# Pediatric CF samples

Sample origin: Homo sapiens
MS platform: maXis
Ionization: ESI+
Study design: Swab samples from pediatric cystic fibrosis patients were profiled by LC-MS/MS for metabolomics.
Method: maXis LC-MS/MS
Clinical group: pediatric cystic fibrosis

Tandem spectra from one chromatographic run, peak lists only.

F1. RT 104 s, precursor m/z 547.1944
m/z | 相対強度
--- | ---
233.0721 | 11
267.0102 | 2
308.8495 | 2
316.0809 | 2
327.9523 | 2
337.1028 | 100
338.1036 | 24
339.1129 | 2
372.2365 | 2
390.8455 | 2
393.9562 | 3
427.0213 | 1
441.8296 | 2
465.1234 | 1
512.8806 | 2
516.9078 | 2

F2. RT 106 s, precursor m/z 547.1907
m/z | 相対強度
--- | ---
150.0658 | 3
207.0600 | 2
212.9832 | 2
233.0750 | 10
261.0404 | 2
311.0659 | 2
337.1021 | 100
337.7410 | 2
338.1046 | 23
339.0274 | 3
339.1036 | 3
365.1311 | 2
372.9008 | 3
405.0194 | 2
427.7797 | 2
436.9432 | 2
454.7807 | 3
488.3142 | 2

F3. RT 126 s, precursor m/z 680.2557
m/z | 相対強度
--- | ---
207.0886 | 1
337.1021 | 41
337.2948 | 1
338.1077 | 11
339.1040 | 3
340.1099 | 1
365.1341 | 100
365.3468 | 1
366.1343 | 16
366.1852 | 2
366.3329 | 1
367.1422 | 3
368.1527 | 1
379.9850 | 1
396.1222 | 1
440.9822 | 1
512.9968 | 1
562.9785 | 1
577.9983 | 1

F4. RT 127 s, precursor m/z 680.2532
m/z | 相対強度
--- | ---
222.9591 | 1
243.0877 | 1
337.1024 | 49
338.1057 | 9
365.1335 | 100
366.1374 | 28
367.1363 | 2
437.0545 | 2
454.9316 | 1
592.8131 | 1
613.2781 | 1

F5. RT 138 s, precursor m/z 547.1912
m/z | 相対強度
--- | ---
192.9867 | 3
199.0681 | 6
233.0773 | 15
234.0743 | 4
237.1185 | 3
261.1032 | 3
299.8567 | 5
337.1035 | 100
338.1067 | 26
341.0251 | 4
355.1002 | 3
401.4858 | 3
409.0457 | 3
489.3079 | 2

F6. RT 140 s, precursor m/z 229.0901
m/z | 相対強度
--- | ---
96.0752 | 6
99.0395 | 8
105.0281 | 100
107.0445 | 11
107.0822 | 7
115.9941 | 11
129.0168 | 6
147.0124 | 8
149.0580 | 19
150.0563 | 6
160.0886 | 7
161.0608 | 6
163.9401 | 9
169.1341 | 11
171.9729 | 6
179.0124 | 9
183.0813 | 9
197.0080 | 31
199.0503 | 14
200.0088 | 11
202.0099 | 7
213.0891 | 6
215.0195 | 42
223.0680 | 8

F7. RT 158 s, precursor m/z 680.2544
m/z | 相対強度
--- | ---
243.0943 | 3
322.8283 | 1
337.1038 | 48
338.1043 | 10
339.1139 | 1
365.1340 | 100
366.1382 | 21
367.1393 | 2

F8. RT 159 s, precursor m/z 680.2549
m/z | 相対強度
--- | ---
243.0900 | 1
337.1032 | 60
338.1062 | 9
339.1124 | 2
345.1079 | 1
365.1340 | 100
365.2861 | 1
366.1377 | 35
367.1445 | 3
403.4235 | 1
484.8981 | 1
526.8332 | 1

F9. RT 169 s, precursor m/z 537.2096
m/z | 相対強度
--- | ---
137.0576 | 5
149.0564 | 4
177.0310 | 4
196.9970 | 2
197.0472 | 4
210.8970 | 3
223.0978 | 3
225.1062 | 18
226.8884 | 3
241.0430 | 3
264.9873 | 3
283.1547 | 3
305.1278 | 4
315.9843 | 3
331.0995 | 3
337.1022 | 100
337.2665 | 3
338.1082 | 13
342.1077 | 2
343.0450 | 3
347.0533 | 3
354.9836 | 3
366.1552 | 2
389.0329 | 2
426.1940 | 2
439.2888 | 4
495.1643 | 2
496.9047 | 3
506.9977 | 2
519.0230 | 4

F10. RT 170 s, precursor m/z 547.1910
m/z | 相対強度
--- | ---
117.0480 | 3
142.9345 | 2
192.8752 | 2
195.0659 | 3
217.0388 | 2
221.0652 | 2
233.0758 | 14
234.0792 | 2
241.0733 | 2
243.0667 | 2
246.0851 | 2
249.1466 | 2
259.0099 | 2
305.0177 | 2
309.0502 | 3
324.2680 | 2
328.1169 | 2
337.1021 | 100
338.1072 | 25
339.1067 | 8
340.1068 | 2
343.1660 | 2
361.9779 | 2
369.0811 | 2
383.1758 | 2
407.0687 | 3
443.0699 | 3

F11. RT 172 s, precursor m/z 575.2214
m/z | 相対強度
--- | ---
167.0274 | 7
203.0741 | 6
233.0913 | 5
244.1010 | 5
245.0350 | 6
259.0193 | 5
261.1083 | 56
263.0719 | 7
264.1200 | 5
280.0432 | 5
283.1598 | 9
285.0622 | 5
287.0577 | 11
296.2376 | 6
309.0786 | 6
311.0661 | 4
320.2661 | 5
326.0627 | 6
328.1227 | 5
336.9080 | 6
337.0992 | 100
338.1085 | 13
339.0953 | 5
351.0198 | 7
353.0175 | 6
365.1364 | 88
366.1386 | 20
367.1259 | 6
383.1080 | 6
449.0149 | 7
457.0619 | 5
491.0306 | 5
505.0399 | 8
507.5026 | 4
564.2183 | 5
575.2167 | 5

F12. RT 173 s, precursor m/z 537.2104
m/z | 相対強度
--- | ---
105.0315 | 3
128.0293 | 2
139.0377 | 2
165.0508 | 2
185.0818 | 2
187.0286 | 2
203.0543 | 3
207.0982 | 2
223.0890 | 3
224.0510 | 2
224.0942 | 3
225.1066 | 14
232.9005 | 2
261.0715 | 2
303.0878 | 2
304.9844 | 2
325.0964 | 2
329.0260 | 2
337.1028 | 100
337.1549 | 3
338.1060 | 26
339.1176 | 2
361.0011 | 2
365.1276 | 4
365.1906 | 3
373.2070 | 2
374.9668 | 3
403.0960 | 2
410.0336 | 2
436.0498 | 2
450.1033 | 4
461.1666 | 2
519.0615 | 2
528.8489 | 2
535.1921 | 2

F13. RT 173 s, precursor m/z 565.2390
m/z | 相対強度
--- | ---
119.0817 | 9
149.0541 | 6
151.0302 | 7
163.0376 | 5
163.0763 | 7
226.1131 | 5
241.0394 | 7
251.1258 | 53
253.1240 | 5
264.0149 | 5
267.0483 | 7
271.0476 | 7
280.1368 | 9
299.1038 | 8
304.9641 | 5
324.1301 | 7
325.1656 | 5
337.1023 | 34
338.1130 | 7
345.0620 | 6
347.3037 | 6
365.0562 | 7
365.0998 | 6
365.1363 | 100
366.1399 | 11
367.1377 | 11
382.4539 | 5
400.1657 | 6
401.0732 | 6
417.0785 | 6
436.0299 | 6
445.1817 | 5
509.1521 | 6
527.0065 | 5
530.2963 | 7
551.0345 | 5

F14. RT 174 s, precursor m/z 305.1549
m/z | 相対強度
--- | ---
137.0550 | 17
138.0624 | 9
140.9947 | 6
145.0141 | 7
153.0889 | 5
159.0217 | 9
165.0502 | 7
179.0150 | 9
181.0623 | 7
183.9935 | 7
197.9796 | 7
199.0570 | 7
199.0819 | 5
213.0431 | 4
215.0233 | 5
215.0590 | 9
217.0415 | 10
217.0666 | 7
217.1861 | 5
227.0582 | 8
246.9899 | 7
248.0792 | 6
249.1322 | 5
257.0198 | 5
261.0957 | 9
265.0211 | 6
265.0988 | 7
301.9135 | 5
305.1563 | 100

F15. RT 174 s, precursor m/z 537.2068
m/z | 相対強度
--- | ---
153.0526 | 3
182.0522 | 3
223.0891 | 6
225.0796 | 4
225.1041 | 15
227.0190 | 4
235.0309 | 3
248.0558 | 3
281.0478 | 3
285.0638 | 4
297.0743 | 3
297.1274 | 4
301.0707 | 3
312.2451 | 2
313.0692 | 3
318.8355 | 3
327.1447 | 3
327.1791 | 4
329.0080 | 4
333.2389 | 2
337.1016 | 100
338.1018 | 18
347.0441 | 4
348.1420 | 3
357.0359 | 4
359.3718 | 3
363.0376 | 3
375.9746 | 4
377.0635 | 3
389.1797 | 2
401.0869 | 2
406.9850 | 4
425.0229 | 2
463.0502 | 3
491.1588 | 3
535.1808 | 3

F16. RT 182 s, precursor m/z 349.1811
m/z | 相対強度
--- | ---
77.0350 | 8
79.0435 | 5
91.0508 | 6
95.0090 | 12
106.0600 | 46
109.0718 | 6
110.0310 | 10
113.9979 | 10
117.0501 | 11
118.0602 | 16
122.9664 | 6
123.0421 | 9
125.0551 | 25
127.0345 | 10
127.0585 | 5
131.0160 | 6
137.0797 | 6
150.0364 | 7
152.0164 | 6
153.0510 | 43
154.0587 | 32
165.0479 | 5
170.0563 | 8
170.1147 | 6
175.0281 | 6
185.0766 | 22
187.0620 | 6
199.0831 | 6
209.0021 | 6
215.0249 | 5
217.0899 | 5
219.0603 | 6
221.0401 | 7
259.0154 | 7
259.0820 | 6
349.1793 | 100

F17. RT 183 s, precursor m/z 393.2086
m/z | 相対強度
--- | ---
107.0447 | 12
116.0773 | 4
116.9838 | 6
123.0263 | 4
139.0250 | 4
146.9901 | 8
149.0176 | 11
157.0824 | 4
162.0667 | 5
175.1042 | 4
185.0776 | 5
201.0399 | 5
209.0066 | 5
222.0694 | 4
222.9811 | 5
235.0463 | 6
235.0833 | 5
237.0247 | 9
241.0016 | 5
245.0670 | 5
245.9796 | 6
247.1047 | 5
249.1122 | 4
255.0142 | 5
269.1347 | 4
281.0285 | 4
287.0844 | 4
294.9897 | 5
311.0465 | 4
354.0718 | 5
355.1013 | 5
355.1887 | 4
382.0899 | 5
391.0739 | 7
391.2117 | 5
393.2094 | 100

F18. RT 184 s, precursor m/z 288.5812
m/z | 相対強度
--- | ---
85.0224 | 7
105.0301 | 21
109.0282 | 10
111.0391 | 9
116.0561 | 10
121.0982 | 7
123.0400 | 76
137.0527 | 8
139.0349 | 100
139.0732 | 8
139.1064 | 8
140.0396 | 8
143.0508 | 9
147.0386 | 13
149.0228 | 9
149.0560 | 9
150.0625 | 7
161.0588 | 13
165.0542 | 14
171.0364 | 7
174.1025 | 7
178.9962 | 7
179.0642 | 11
183.0755 | 8
185.0741 | 15
191.0895 | 7
206.9907 | 7
207.0639 | 31
208.1507 | 10
214.0948 | 8
231.0685 | 10
231.1037 | 9
235.0851 | 11
257.1217 | 8
279.0321 | 7
283.0508 | 11

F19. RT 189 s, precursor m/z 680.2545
m/z | 相対強度
--- | ---
243.0939 | 1
337.1024 | 48
338.1071 | 10
339.1100 | 2
365.1339 | 100
366.1379 | 20
367.1386 | 2

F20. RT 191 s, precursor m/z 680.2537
m/z | 相対強度
--- | ---
181.0491 | 1
243.0960 | 2
337.1024 | 49
337.1686 | 1
338.1048 | 10
339.1130 | 2
365.1338 | 100
366.1392 | 22
367.1420 | 4

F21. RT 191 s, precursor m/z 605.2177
m/z | 相対強度
--- | ---
97.0239 | 7
127.0692 | 7
154.0446 | 8
160.0357 | 8
179.0536 | 8
181.0470 | 16
225.0781 | 10
227.0921 | 7
229.0412 | 9
252.0749 | 8
261.0647 | 9
267.1172 | 10
276.9921 | 8
293.0838 | 12
293.1338 | 14
306.9269 | 7
320.9716 | 7
323.0421 | 7
327.0882 | 9
328.2014 | 7
335.2711 | 7
337.1004 | 52
346.0873 | 9
358.0282 | 7
365.1318 | 74
366.1357 | 17
387.1435 | 8
397.1136 | 9
399.0760 | 8
404.9903 | 8
405.0270 | 7
465.1499 | 8
477.2124 | 8
477.2420 | 8
490.4906 | 7
605.2219 | 100

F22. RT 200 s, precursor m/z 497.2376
m/z | 相対強度
--- | ---
98.9750 | 10
105.0275 | 12
137.0556 | 40
149.0584 | 14
151.0332 | 30
161.0092 | 13
167.0297 | 11
168.0745 | 10
181.0487 | 35
221.0474 | 9
228.0945 | 9
233.0785 | 13
234.0816 | 10
249.1071 | 18
251.1245 | 37
252.1280 | 11
267.1202 | 9
267.1541 | 88
268.1589 | 15
271.0911 | 21
279.1059 | 11
281.1324 | 9
285.0788 | 11
289.1140 | 9
291.0685 | 9
292.0619 | 11
337.0662 | 9
337.1032 | 100
338.1068 | 15
341.1353 | 10
399.0728 | 10
437.2319 | 17
439.1585 | 14
479.2408 | 11
495.2399 | 96
497.2356 | 92

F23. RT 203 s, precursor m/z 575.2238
m/z | 相対強度
--- | ---
123.0722 | 8
150.9601 | 5
162.0683 | 6
163.0324 | 5
173.1311 | 6
181.0505 | 9
183.0636 | 9
198.8674 | 7
198.9037 | 5
215.0210 | 8
229.0552 | 5
231.0864 | 6
233.0731 | 14
236.0707 | 6
261.1068 | 62
262.1125 | 9
263.1157 | 9
265.1039 | 8
265.1330 | 6
278.9403 | 8
313.0870 | 6
320.0644 | 6
335.1284 | 9
336.1030 | 6
337.1036 | 77
338.1096 | 18
341.0879 | 5
361.2522 | 5
365.1324 | 100
366.1369 | 29
367.1418 | 12
379.6910 | 6
412.6807 | 8
421.9903 | 5
422.1303 | 7
573.2183 | 5

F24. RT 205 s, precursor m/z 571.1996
m/z | 相対強度
--- | ---
109.0273 | 5
142.0210 | 6
145.0576 | 6
155.0668 | 6
181.0459 | 67
182.0458 | 6
189.0795 | 6
192.0877 | 6
217.0292 | 6
219.0986 | 58
239.0883 | 6
249.0562 | 7
249.1103 | 34
253.0389 | 6
257.0609 | 6
257.1391 | 11
261.0998 | 10
283.1413 | 6
284.0722 | 9
285.1138 | 6
313.0879 | 7
321.1330 | 6
335.1429 | 6
337.1010 | 51
338.1101 | 12
345.1253 | 5
353.0084 | 6
353.1149 | 6
361.0864 | 7
378.0647 | 6
393.1479 | 7
403.1132 | 5
417.0799 | 6
423.0018 | 6
437.1486 | 6
569.3161 | 100

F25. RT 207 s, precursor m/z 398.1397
m/z | 相対強度
--- | ---
131.0771 | 8
134.9937 | 15
158.9952 | 11
159.0804 | 8
167.0683 | 47
168.0690 | 10
171.0739 | 10
177.0047 | 20
187.0732 | 16
188.0804 | 8
189.0878 | 11
201.0858 | 10
213.0494 | 10
219.0980 | 14
230.0770 | 8
231.0527 | 21
233.0251 | 10
233.1137 | 23
239.0717 | 8
247.0177 | 10
247.1664 | 8
249.0622 | 42
249.1091 | 100
250.1130 | 14
259.0981 | 13
267.0757 | 11
285.0607 | 10
290.0799 | 9
295.1339 | 10
311.1017 | 12
320.0960 | 9
329.1025 | 9
335.0476 | 8
341.0923 | 8
367.1050 | 14
385.1567 | 9

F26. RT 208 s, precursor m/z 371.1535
m/z | 相対強度
--- | ---
95.0488 | 13
136.0724 | 8
149.0591 | 29
150.0353 | 8
163.0600 | 12
171.0860 | 8
176.0736 | 10
177.0243 | 12
177.0957 | 8
179.0533 | 26
179.1590 | 8
189.0810 | 9
195.0304 | 32
197.0715 | 23
198.0398 | 8
198.0615 | 12
199.0652 | 10
201.0907 | 10
207.0939 | 8
213.0410 | 67
213.0863 | 8
215.0709 | 80
216.0760 | 14
217.0679 | 11
225.0763 | 11
231.0532 | 81
232.0554 | 16
233.0146 | 10
233.0446 | 9
233.0818 | 100
234.0837 | 27
235.0771 | 23
249.0607 | 49
351.1723 | 9
369.2205 | 17
371.1525 | 22

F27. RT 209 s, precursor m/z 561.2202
m/z | 相対強度
--- | ---
89.0555 | 14
133.0820 | 31
163.0715 | 7
177.1117 | 12
181.0451 | 26
181.1196 | 9
182.0511 | 12
193.1210 | 10
211.1281 | 27
219.1085 | 11
223.0914 | 8
231.0537 | 15
235.0877 | 12
241.0364 | 10
247.0902 | 14
249.0258 | 8
249.0659 | 46
250.0788 | 13
265.1390 | 12
286.1622 | 10
294.0684 | 7
335.1840 | 8
337.1021 | 100
338.1040 | 22
357.1401 | 7
357.1689 | 9
360.1505 | 8
367.0963 | 7
367.1765 | 7
387.1278 | 29
414.0782 | 8
461.1514 | 8
477.1535 | 7
527.1705 | 14
547.3345 | 13
559.2035 | 7

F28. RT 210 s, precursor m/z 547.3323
m/z | 相対強度
--- | ---
107.0668 | 2
129.0587 | 3
133.0804 | 2
133.0988 | 2
134.0857 | 2
205.0414 | 2
205.0759 | 3
213.0585 | 2
231.0514 | 3
233.0748 | 11
235.0485 | 2
235.0700 | 2
253.0897 | 3
258.7206 | 2
261.1036 | 5
265.0402 | 2
291.2197 | 2
292.1193 | 3
303.0467 | 2
307.0440 | 2
318.0939 | 2
323.1361 | 3
331.0923 | 3
337.1021 | 100
338.1068 | 12
339.1088 | 2
351.9648 | 2
353.1927 | 2
385.1790 | 2
391.1111 | 2
431.1208 | 2
435.0623 | 2
509.1284 | 2
536.0782 | 2
545.1434 | 2
545.2015 | 2

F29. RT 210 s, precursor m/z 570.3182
m/z | 相対強度
--- | ---
132.9842 | 4
149.0549 | 5
152.0436 | 5
181.0452 | 10
182.0526 | 4
183.2042 | 5
201.0481 | 4
213.0663 | 4
219.0975 | 20
220.1091 | 7
231.0431 | 5
234.0705 | 3
249.1101 | 30
250.1119 | 9
251.1188 | 6
253.0858 | 4
281.1298 | 4
283.0954 | 4
283.9732 | 5
288.0594 | 4
289.0602 | 4
293.0238 | 5
306.1479 | 4
309.1714 | 4
311.0140 | 4
323.1384 | 4
333.0718 | 4
337.1004 | 6
363.1057 | 5
364.2018 | 4
365.1300 | 5
385.1252 | 4
409.9566 | 4
442.3558 | 4
451.0691 | 4
570.3193 | 100

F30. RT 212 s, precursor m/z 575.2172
m/z | 相対強度
--- | ---
85.0269 | 8
97.0607 | 6
149.0745 | 6
164.0726 | 7
167.0701 | 6
180.0679 | 9
189.0884 | 7
199.0799 | 5
199.1830 | 6
233.0831 | 13
241.0410 | 9
253.0849 | 7
256.9705 | 6
261.1093 | 27
263.1234 | 7
265.1457 | 6
267.1611 | 6
287.0511 | 7
305.0798 | 6
309.0427 | 6
317.1264 | 6
337.1025 | 100
338.1113 | 25
355.1520 | 7
365.1339 | 83
366.1357 | 19
367.1674 | 6
374.9562 | 6
426.0909 | 6
433.1049 | 6
441.0003 | 6
454.2513 | 6
481.1841 | 9
490.1392 | 5
572.2136 | 5
575.2115 | 25

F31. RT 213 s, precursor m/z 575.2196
m/z | 相対強度
--- | ---
133.0854 | 6
151.0391 | 6
151.0717 | 5
177.0851 | 11
181.0444 | 9
183.0993 | 7
184.1260 | 10
195.1376 | 5
215.0493 | 5
225.1510 | 5
243.0597 | 6
243.0922 | 5
247.0766 | 5
261.1075 | 31
262.1125 | 7
265.1358 | 8
279.1200 | 6
283.1095 | 5
337.1015 | 100
338.0755 | 8
338.1151 | 12
353.0252 | 5
363.0528 | 5
365.1348 | 99
366.1427 | 11
367.1367 | 6
373.0075 | 5
375.0280 | 5
375.1623 | 5
389.3885 | 6
391.1451 | 7
427.9871 | 6
446.1621 | 5
460.1922 | 6
486.2085 | 6
551.2658 | 5

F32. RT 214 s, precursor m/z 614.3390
m/z | 相対強度
--- | ---
111.0376 | 4
121.0674 | 3
151.0369 | 7
152.1096 | 5
153.0518 | 4
163.0725 | 4
181.0459 | 35
182.0482 | 3
209.1516 | 4
229.1241 | 4
267.1531 | 9
268.1609 | 17
269.1613 | 5
284.0916 | 4
286.1339 | 4
291.0367 | 4
295.0783 | 5
295.1537 | 4
301.1258 | 3
303.0924 | 4
316.0750 | 4
325.0908 | 4
343.1053 | 3
361.1794 | 3
365.1392 | 7
366.1328 | 5
367.1248 | 4
367.1738 | 4
368.1766 | 4
369.1822 | 4
389.1306 | 6
394.6719 | 3
403.0696 | 3
466.2247 | 3
479.2252 | 4
614.3463 | 100

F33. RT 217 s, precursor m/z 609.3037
m/z | 相対強度
--- | ---
265.1393 | 1
267.1545 | 100
267.3100 | 1
268.1568 | 16
269.1619 | 1
275.1269 | 1
280.1435 | 1
293.0969 | 2
293.1374 | 3
295.1145 | 1
295.1434 | 1
337.0974 | 4
345.1176 | 1
365.1322 | 14
366.1318 | 2
404.0446 | 1
412.1635 | 1
505.0779 | 1
567.3002 | 1
607.1027 | 1
607.2357 | 2
607.3032 | 1

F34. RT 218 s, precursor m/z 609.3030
m/z | 相対強度
--- | ---
133.0334 | 1
137.0538 | 1
149.0539 | 1
160.0399 | 3
160.0832 | 1
165.0372 | 1
181.0497 | 2
189.0553 | 1
233.0715 | 1
265.1340 | 2
267.1538 | 100
268.1575 | 14
269.1633 | 3
291.1118 | 2
293.1324 | 6
294.1448 | 1
295.1118 | 2
295.1527 | 2
297.1401 | 1
301.0804 | 1
321.1599 | 1
337.1007 | 7
338.1001 | 1
340.2033 | 1
351.1107 | 1
365.1334 | 15
366.1427 | 5
367.1752 | 2
381.2887 | 1
383.0752 | 2
385.1190 | 1
437.0720 | 1
449.1409 | 1
451.0945 | 1
553.6022 | 1
607.2331 | 3

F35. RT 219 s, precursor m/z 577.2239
m/z | 相対強度
--- | ---
149.0606 | 4
167.0687 | 5
181.0438 | 3
193.0914 | 3
205.0811 | 4
211.0904 | 3
217.0334 | 3
234.0717 | 3
252.0815 | 3
261.1092 | 22
262.1132 | 4
263.1201 | 3
265.1385 | 14
267.1174 | 5
267.1555 | 43
287.0485 | 9
313.0726 | 3
320.2380 | 3
336.1777 | 3
337.1034 | 75
337.1876 | 4
338.1027 | 22
346.0710 | 4
346.1769 | 3
365.1345 | 45
366.1364 | 7
367.1749 | 6
373.0722 | 3
389.0881 | 3
427.1730 | 4
479.1581 | 3
504.1107 | 3
510.1734 | 3
512.1327 | 3
575.1628 | 4
577.2277 | 100

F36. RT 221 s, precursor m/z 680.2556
m/z | 相対強度
--- | ---
181.0482 | 6
337.1028 | 44
338.1062 | 9
339.1126 | 2
365.1338 | 100
366.1368 | 28
367.1397 | 4

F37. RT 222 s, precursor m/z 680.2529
m/z | 相対強度
--- | ---
137.0561 | 1
243.0961 | 1
337.1020 | 46
338.1041 | 8
339.1065 | 1
365.1327 | 100
366.1365 | 22
367.1419 | 4

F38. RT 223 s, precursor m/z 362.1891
m/z | 相対強度
--- | ---
95.0826 | 3
105.0283 | 77
106.0352 | 5
106.0607 | 5
107.0788 | 4
133.0620 | 4
137.0592 | 7
138.0460 | 4
140.0472 | 4
149.0553 | 4
155.0131 | 4
155.0669 | 7
163.0718 | 100
163.1063 | 6
164.0737 | 15
174.0563 | 6
181.0482 | 20
184.0231 | 4
199.0605 | 6
205.1132 | 3
210.9910 | 4
215.0226 | 4
219.1018 | 5
219.1319 | 3
234.0223 | 4
235.9362 | 4
240.0864 | 4
257.0788 | 4
280.1100 | 4
283.0794 | 4
283.1738 | 4
292.8908 | 5
300.9743 | 4
325.0820 | 4
345.1508 | 4
360.2263 | 3

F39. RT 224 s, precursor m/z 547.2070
m/z | 相対強度
--- | ---
127.0065 | 2
164.0734 | 2
181.0426 | 3
187.0783 | 2
213.0779 | 2
221.0977 | 2
233.0753 | 15
234.0799 | 8
235.1235 | 2
259.2029 | 2
264.1620 | 2
265.1332 | 4
283.1180 | 4
285.0615 | 2
285.1213 | 10
286.1277 | 2
287.0685 | 2
291.1288 | 2
305.1318 | 5
307.1477 | 14
312.0326 | 2
327.1031 | 2
337.1022 | 100
337.1625 | 2
337.2313 | 3
338.1078 | 9
365.1367 | 3
368.1626 | 2
386.1670 | 2
392.0897 | 3
407.1682 | 2
413.2049 | 2
485.4909 | 3
493.1157 | 3
545.1967 | 4
547.2121 | 62

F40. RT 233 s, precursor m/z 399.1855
m/z | 相対強度
--- | ---
133.0297 | 2
139.0522 | 2
145.0293 | 2
149.0767 | 3
155.0520 | 5
157.0650 | 2
167.0923 | 2
186.1022 | 2
191.0715 | 10
192.0747 | 6
193.0668 | 15
194.0695 | 4
203.1088 | 5
205.0728 | 2
206.0846 | 2
210.0816 | 3
211.0896 | 56
212.0802 | 12
213.0735 | 2
227.0497 | 2
229.0884 | 100
230.0889 | 16
231.0542 | 3
231.0867 | 10
232.0915 | 2
245.0645 | 4
247.1007 | 76
248.1021 | 14
249.0995 | 5
263.0785 | 5
334.0570 | 2
335.1629 | 3
353.1832 | 2
381.1758 | 10
382.1801 | 4
399.1849 | 13
